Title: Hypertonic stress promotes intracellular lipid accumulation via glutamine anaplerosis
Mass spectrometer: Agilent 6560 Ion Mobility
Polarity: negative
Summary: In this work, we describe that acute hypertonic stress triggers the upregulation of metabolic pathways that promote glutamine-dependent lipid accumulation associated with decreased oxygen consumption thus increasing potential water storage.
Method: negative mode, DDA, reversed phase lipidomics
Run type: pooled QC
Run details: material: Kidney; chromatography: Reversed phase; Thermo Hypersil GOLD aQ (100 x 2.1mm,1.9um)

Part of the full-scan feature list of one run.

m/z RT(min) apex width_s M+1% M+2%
289.008 17.06 4.4e3 74 - -
417.012 17.06 4.4e3 8 - -
689.040 17.06 4.3e3 31 - -
725.040 17.06 4.1e3 55 - -
687.038 17.06 4.0e3 53 - -
615.033 17.06 4.0e3 136 - -
359.004 17.06 3.9e3 16 - -
607.033 17.06 3.8e3 32 - -
889.059 17.06 3.8e3 22 - -
296.997 17.06 3.6e3 13 - -
403.015 17.06 3.6e3 12 - -
966.789 17.08 1.0e4 8 73 -
942.712 17.08 9.0e3 22 55 -
433.013 17.08 5.1e3 16 - -
497.019 17.08 4.6e3 25 - -
651.031 17.08 4.5e3 57 - -
437.019 17.08 4.3e3 17 - -
717.044 17.08 4.1e3 19 - -
264.991 17.08 3.9e3 8 - -
389.007 17.08 3.8e3 7 - -
367.010 17.08 3.7e3 8 - -
713.036 17.08 3.6e3 3 - -
441.015 17.08 3.6e3 4 - -
533.026 17.08 3.5e3 32 - -
373.010 17.09 5.8e3 65 - -
323.012 17.09 4.8e3 13 - -
515.023 17.09 4.3e3 5 - -
749.044 17.09 4.2e3 36 - -
575.022 17.09 3.8e3 8 - -
819.049 17.09 3.8e3 118 - -
216.991 17.09 3.7e3 16 - -
463.021 17.09 3.6e3 6 - -
873.053 17.09 3.6e3 149 - -
305.007 17.09 3.5e3 11 - -
447.021 17.10 4.5e3 9 - -
561.027 17.10 4.3e3 122 - -
407.008 17.10 4.1e3 28 - -
313.006 17.10 4.1e3 18 - -
461.020 17.10 3.8e3 33 - -
919.059 17.10 3.6e3 71 - -
639.036 17.11 4.4e3 19 - -
595.017 17.12 4.9e3 6 - -
473.011 17.12 4.7e3 12 - -
1094.930 17.12 4.2e3 80 - -
242.990 17.12 4.1e3 23 - -
303.004 17.12 4.0e3 7 - -
751.042 17.12 3.9e3 28 - -
541.023 17.12 3.7e3 22 - -
459.022 17.12 3.7e3 13 - -
895.056 17.12 3.7e3 87 - -
231.004 17.12 3.5e3 16 - -
280.984 17.13 4.6e3 6 - -
281.001 17.13 4.4e3 13 - -
387.016 17.13 4.2e3 18 - -
553.027 17.13 3.6e3 20 - -
397.012 17.13 3.6e3 19 - -
827.047 17.13 3.5e3 12 - -
547.026 17.14 4.4e3 25 - -
531.015 17.14 4.1e3 25 - -
274.996 17.14 4.1e3 5 - -
625.033 17.14 3.9e3 27 - -
263.009 17.14 3.8e3 14 - -
301.010 17.14 3.6e3 5 - -
307.003 17.15 5.3e3 29 - -
380.994 17.15 4.9e3 12 - -
301.001 17.15 4.7e3 6 - -
645.032 17.15 4.1e3 28 - -
731.033 17.15 4.0e3 7 - -
385.005 17.15 3.9e3 6 - -
759.041 17.15 3.8e3 31 - -
675.033 17.15 3.6e3 7 - -
489.021 17.15 3.5e3 9 - -
393.007 17.15 3.5e3 12 - -
379.006 17.16 4.3e3 19 - -
495.014 17.16 4.0e3 17 - -
421.014 17.16 3.8e3 18 - -
297.000 17.16 3.6e3 14 - -
805.047 17.17 4.3e3 123 - -
779.046 17.17 4.0e3 55 - -
611.036 17.17 3.9e3 12 - -
597.032 17.17 3.9e3 15 - -
659.031 17.17 3.7e3 6 - -
888.723 17.18 5.6e3 18 - -
399.010 17.18 4.3e3 8 - -
321.010 17.18 4.1e3 6 - -
359.001 17.18 3.8e3 7 - -
723.042 17.18 3.6e3 23 - -
363.009 17.19 4.6e3 20 - -
259.001 17.19 4.5e3 49 - -
239.059 17.19 4.3e3 4 - -
555.019 17.19 4.1e3 5 - -
757.046 17.19 4.0e3 25 - -
431.004 17.19 4.0e3 5 - -
853.054 17.19 4.0e3 50 - -
349.008 17.19 3.8e3 11 - -
493.022 17.19 3.7e3 11 - -
1393.913 17.19 3.7e3 18 - -
623.033 17.19 3.6e3 17 - -
777.046 17.19 3.5e3 90 - -
831.051 17.19 3.5e3 46 - -
968.803 17.21 6.1e3 11 60 -
391.005 17.21 4.6e3 35 - -
417.015 17.21 4.1e3 10 - -
467.019 17.21 4.0e3 9 - -
503.022 17.21 4.0e3 41 - -
459.020 17.21 3.6e3 31 - -
323.010 17.22 4.7e3 18 - -
744.954 17.22 4.3e3 64 - -
365.010 17.22 4.0e3 13 - -
627.026 17.22 3.9e3 8 - -
589.031 17.22 3.7e3 9 - -
535.027 17.22 3.5e3 9 - -
1010.814 17.23 9.9e3 8 65 25
843.852 17.23 7.5e3 14 61 -
901.709 17.23 7.3e3 23 - -
529.025 17.23 4.8e3 75 - -
1394.914 17.23 4.1e3 22 - -
247.000 17.23 4.1e3 54 - -
573.030 17.23 3.9e3 71 - -
329.004 17.23 3.9e3 16 - -
885.057 17.23 3.8e3 44 - -
273.012 17.23 3.7e3 5 - -
581.024 17.23 3.6e3 6 - -
515.025 17.23 3.6e3 6 - -
475.020 17.23 3.6e3 27 - -
699.037 17.23 3.6e3 9 - -
481.009 17.24 4.0e3 8 - -
441.008 17.24 3.8e3 19 - -
337.003 17.24 3.7e3 7 - -
701.034 17.24 3.7e3 10 - -
403.009 17.24 3.5e3 18 - -
1345.915 17.25 7.0e3 16 - -
894.943 17.25 5.8e3 62 - -
794.951 17.25 4.5e3 69 - -
539.025 17.25 3.9e3 30 - -
775.045 17.25 3.8e3 50 - -
607.034 17.25 3.6e3 11 - -
330.999 17.26 4.5e3 8 - -
645.024 17.26 4.4e3 8 - -
927.817 17.26 4.3e3 6 64 -
523.021 17.26 4.3e3 57 - -
244.986 17.26 4.1e3 18 - -
793.047 17.26 3.9e3 34 - -
427.016 17.26 3.6e3 20 - -
848.772 17.26 3.6e3 4 - -
665.036 17.26 3.6e3 23 - -
347.007 17.26 3.5e3 11 - -
887.721 17.27 7.3e3 26 - -
330.991 17.27 6.0e3 14 - -
447.018 17.27 4.6e3 17 - -
477.021 17.27 4.3e3 33 - -
517.019 17.27 4.2e3 40 - -
683.039 17.27 4.1e3 79 - -
543.027 17.27 4.0e3 91 - -
575.029 17.27 4.0e3 36 - -
521.024 17.27 4.0e3 5 - -
333.010 17.27 3.9e3 19 - -
284.999 17.27 3.8e3 25 - -
693.033 17.27 3.7e3 5 - -
1346.920 17.28 6.1e3 17 44 -
595.023 17.28 3.9e3 12 - -
389.005 17.28 3.9e3 10 - -
663.035 17.28 3.8e3 66 - -
721.041 17.28 3.7e3 13 - -
443.014 17.29 4.1e3 41 - -
719.043 17.29 4.1e3 71 - -
675.039 17.29 3.9e3 35 - -
463.017 17.29 3.7e3 19 - -
419.012 17.29 3.7e3 24 - -
803.049 17.29 3.7e3 17 - -
809.047 17.29 3.6e3 48 - -
511.023 17.31 4.9e3 19 - -
319.002 17.31 4.1e3 13 - -
587.027 17.31 4.1e3 22 - -
353.008 17.31 4.0e3 43 - -
865.054 17.31 4.0e3 38 - -
563.028 17.31 3.9e3 30 - -
367.007 17.31 3.9e3 27 - -
430.999 17.31 3.8e3 5 - -
335.003 17.31 3.8e3 5 - -
789.048 17.31 3.7e3 69 - -
397.010 17.31 3.6e3 6 - -
473.282 17.32 1.1e4 121 - -
873.863 17.32 4.8e3 9 76 -
531.014 17.32 4.5e3 24 - -
725.040 17.32 4.4e3 15 - -
505.020 17.32 4.3e3 24 - -
671.038 17.32 4.1e3 61 - -
823.049 17.32 4.0e3 114 - -
415.013 17.32 3.8e3 10 - -
451.015 17.32 3.7e3 18 - -
294.982 17.32 3.7e3 6 - -
509.024 17.32 3.6e3 17 - -
425.013 17.33 4.1e3 16 - -
817.051 17.33 3.7e3 101 - -
890.684 17.33 3.7e3 19 67 -
929.056 17.33 3.5e3 85 - -
611.032 17.33 3.5e3 12 - -
339.007 17.34 4.6e3 49 - -
581.020 17.34 3.8e3 5 - -
